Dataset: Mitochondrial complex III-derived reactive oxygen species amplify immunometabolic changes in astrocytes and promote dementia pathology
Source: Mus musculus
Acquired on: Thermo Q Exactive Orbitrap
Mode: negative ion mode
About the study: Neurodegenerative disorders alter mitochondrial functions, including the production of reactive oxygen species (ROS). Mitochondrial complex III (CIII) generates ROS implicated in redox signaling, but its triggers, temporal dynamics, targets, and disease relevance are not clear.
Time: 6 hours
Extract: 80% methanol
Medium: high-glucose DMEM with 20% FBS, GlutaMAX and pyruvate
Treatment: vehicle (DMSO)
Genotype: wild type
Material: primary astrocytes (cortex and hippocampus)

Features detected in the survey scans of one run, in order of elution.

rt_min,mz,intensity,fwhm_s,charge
9.86,89.021,1.2e5,7,-
9.86,239.114,1.1e5,14,-
9.86,79.031,1.1e5,12,-
9.86,529.175,1.1e5,12,-
9.86,191.056,8.0e4,30,-
9.86,912.318,7.8e4,9,-
9.86,88.012,6.2e4,17,-
9.86,78.958,6.1e4,8,-
9.86,369.150,5.7e4,8,-
9.86,103.004,5.7e4,13,-
9.86,330.130,5.1e4,7,-
9.88,644.267,3.5e5,13,1
9.88,319.091,2.1e5,16,-
9.88,901.369,1.7e5,7,1
9.88,349.161,1.2e5,17,-
9.88,341.120,1.2e5,9,-
9.88,824.329,1.1e5,12,-
9.88,360.121,9.2e4,17,-
9.88,267.072,5.9e4,11,-
9.88,163.040,5.6e4,13,-
9.88,122.072,5.5e4,12,-
9.88,213.026,5.4e4,19,-
9.88,786.275,5.2e4,9,-
9.90,245.114,4.3e5,13,-
9.90,137.986,4.0e5,52,-
9.90,141.980,1.9e5,13,-
9.90,442.167,1.2e5,12,-
9.90,290.088,1.0e5,13,-
9.90,205.052,8.9e4,26,-
9.90,163.050,7.6e4,8,-
9.90,242.985,7.0e4,12,-
9.90,726.266,6.9e4,13,-
9.90,293.176,6.1e4,11,-
9.90,283.068,6.0e4,11,-
9.90,693.261,5.2e4,12,-
9.90,157.061,5.2e4,28,-
9.90,171.077,5.1e4,11,-
9.90,152.044,5.0e4,14,-
9.90,222.077,4.8e4,6,-
9.92,132.030,4.2e5,13,-
9.92,469.168,2.5e5,15,1
9.92,232.093,1.6e5,9,-
9.92,775.335,1.4e5,9,-
9.92,169.098,1.0e5,18,-
9.92,112.052,1.0e5,15,-
9.92,600.224,7.9e4,6,-
9.92,135.971,7.8e4,5,-
9.92,401.075,7.1e4,14,-
9.92,91.778,5.8e4,27,-
9.92,354.075,5.5e4,7,-
9.92,179.120,5.3e4,25,-
9.92,392.115,3.0e4,14,-
9.94,272.073,2.1e5,15,1
9.94,97.029,1.3e5,38,-
9.94,209.066,1.1e5,16,-
9.94,212.053,1.0e5,15,-
9.94,156.912,8.3e4,8,-
9.94,797.317,6.8e4,6,-
9.94,117.075,5.4e4,14,-
9.96,162.041,1.1e5,12,-
9.96,366.117,9.5e4,11,-
9.96,199.170,8.8e4,15,-
9.96,246.117,7.6e4,8,-
9.96,179.035,6.1e4,19,-
9.96,253.056,5.1e4,22,-
9.96,155.070,3.4e4,11,-
9.96,649.303,3.4e4,7,-
9.96,100.040,3.3e4,14,-
9.98,202.029,1.9e5,32,-
9.98,540.216,1.1e5,8,-
9.98,118.041,9.8e4,8,-
9.98,522.182,8.4e4,6,-
10.00,330.140,2.1e5,9,-
10.00,517.164,1.2e5,9,-
10.00,345.142,1.0e5,12,-
10.00,413.113,8.7e4,6,-
10.00,588.212,7.7e4,9,-
10.00,261.131,6.8e4,4,-
10.00,332.115,6.6e4,14,-
10.00,576.201,6.2e4,7,-
10.00,284.031,6.1e4,8,-
10.02,411.164,2.8e5,11,-
10.02,135.024,2.5e5,14,-
10.02,328.125,9.0e4,11,-
10.02,457.156,8.6e4,8,-
10.02,125.018,7.7e4,11,-
10.02,226.065,7.2e4,33,-
10.02,164.035,6.9e4,12,-
10.02,227.201,4.1e4,12,-
10.04,307.113,4.3e5,11,1
10.04,259.004,2.3e5,19,-
10.04,118.058,1.8e5,15,-
10.04,531.202,1.3e5,6,-
10.04,95.025,8.9e4,13,-
10.04,298.251,8.9e4,11,-
10.04,189.077,8.1e4,21,-
10.06,74.530,2.1e5,15,-
10.06,390.147,2.1e5,9,-
10.06,858.925,8.7e4,12,-
10.06,268.067,3.5e4,9,-
10.08,144.038,4.1e5,38,1
10.08,305.103,3.2e5,13,1
10.08,73.029,2.7e5,47,-
10.08,635.253,2.6e5,12,1
10.08,322.082,2.5e5,9,-
10.08,202.083,1.8e5,11,-
10.08,289.089,1.3e5,11,-
10.08,156.001,1.1e5,20,-
10.08,261.058,9.8e4,14,-
10.08,81.034,8.6e4,12,-
10.10,162.077,3.5e5,14,-
10.10,200.041,3.5e5,16,-
10.10,430.156,2.9e5,21,-
10.10,83.014,2.7e5,37,-
10.10,228.064,1.8e5,19,-
10.10,135.026,1.6e5,6,-
10.10,154.070,1.5e5,16,-
10.10,159.030,1.4e5,21,-
10.10,154.052,1.3e5,16,-
10.10,486.163,1.2e5,11,-
10.10,133.014,1.1e5,19,-
10.10,207.051,1.1e5,20,-
10.10,342.140,1.0e5,15,-
10.10,222.070,1.0e5,24,-
10.10,203.056,9.8e4,18,-
10.10,134.988,3.7e4,8,-
10.10,490.977,3.5e4,15,-
10.12,558.214,2.9e5,9,-
10.12,355.111,2.8e5,13,-
10.12,401.102,2.6e5,13,-
10.12,298.091,2.2e5,18,-
10.12,519.192,2.1e5,11,-
10.12,417.187,1.7e5,13,-
10.12,107.035,1.7e5,15,-
10.12,99.045,1.7e5,37,-
10.12,414.147,1.4e5,12,-
10.12,321.096,1.4e5,13,-
10.12,118.041,1.3e5,15,-
10.12,460.140,9.5e4,11,-
10.14,230.052,3.0e5,16,-
10.14,555.202,2.6e5,9,-
10.14,276.039,2.4e5,13,-
10.14,342.065,2.1e5,16,-
10.14,360.087,1.6e5,19,-
10.14,170.043,1.5e5,11,-
10.14,307.103,1.5e5,16,-
10.14,277.033,1.4e5,15,-
10.14,89.027,1.2e5,9,-
10.14,139.003,1.1e5,32,-
10.14,779.290,1.1e5,7,-
10.14,262.060,1.0e5,14,-
10.14,226.039,1.0e5,11,-
10.14,329.040,9.7e4,9,-
10.14,350.094,8.0e4,9,-
10.14,165.055,7.7e4,15,-
10.14,94.540,4.7e4,11,-
10.14,476.127,4.4e4,6,-
10.14,232.049,4.1e4,8,-
10.16,135.045,2.3e5,55,-
10.16,137.036,2.2e5,21,-
10.16,466.167,2.1e5,13,-
10.16,365.051,1.6e5,14,-
10.16,91.028,1.4e5,34,-
10.16,136.051,1.3e5,14,-
10.16,120.057,1.2e5,14,-
10.16,121.039,1.1e5,11,-
10.16,579.200,1.0e5,7,-
10.16,176.044,9.9e4,11,-
10.16,275.065,7.8e4,11,-
10.16,216.028,7.7e4,12,-
10.16,371.119,7.4e4,13,-
10.16,259.078,6.3e4,12,-
10.18,300.039,3.9e5,21,-
10.18,95.976,3.1e5,15,-
10.18,117.929,2.1e5,17,-
10.18,282.057,1.7e5,12,-
10.18,380.104,1.6e5,15,-
10.18,260.980,1.4e5,18,-
10.18,201.057,1.3e5,14,-
10.18,140.035,1.1e5,9,-
10.18,132.066,1.0e5,7,-
10.18,295.089,9.7e4,12,-
10.18,178.992,9.2e4,8,-
10.18,154.011,9.1e4,11,-
10.18,555.154,8.8e4,12,-
10.18,152.996,8.6e4,9,-
10.18,180.066,7.6e4,9,-
10.18,129.092,7.4e4,20,-
10.18,320.083,4.8e4,5,-
10.18,166.017,3.7e4,15,-
10.20,170.997,2.9e5,15,-
10.20,179.064,2.4e5,9,-
10.20,147.030,1.7e5,39,-
10.20,187.108,1.6e5,8,-
10.20,320.101,1.5e5,14,-
10.20,403.555,1.5e5,9,-
10.20,223.020,1.3e5,11,-
10.20,437.113,1.2e5,15,-
10.20,367.171,1.1e5,8,-
10.20,309.131,9.8e4,13,-
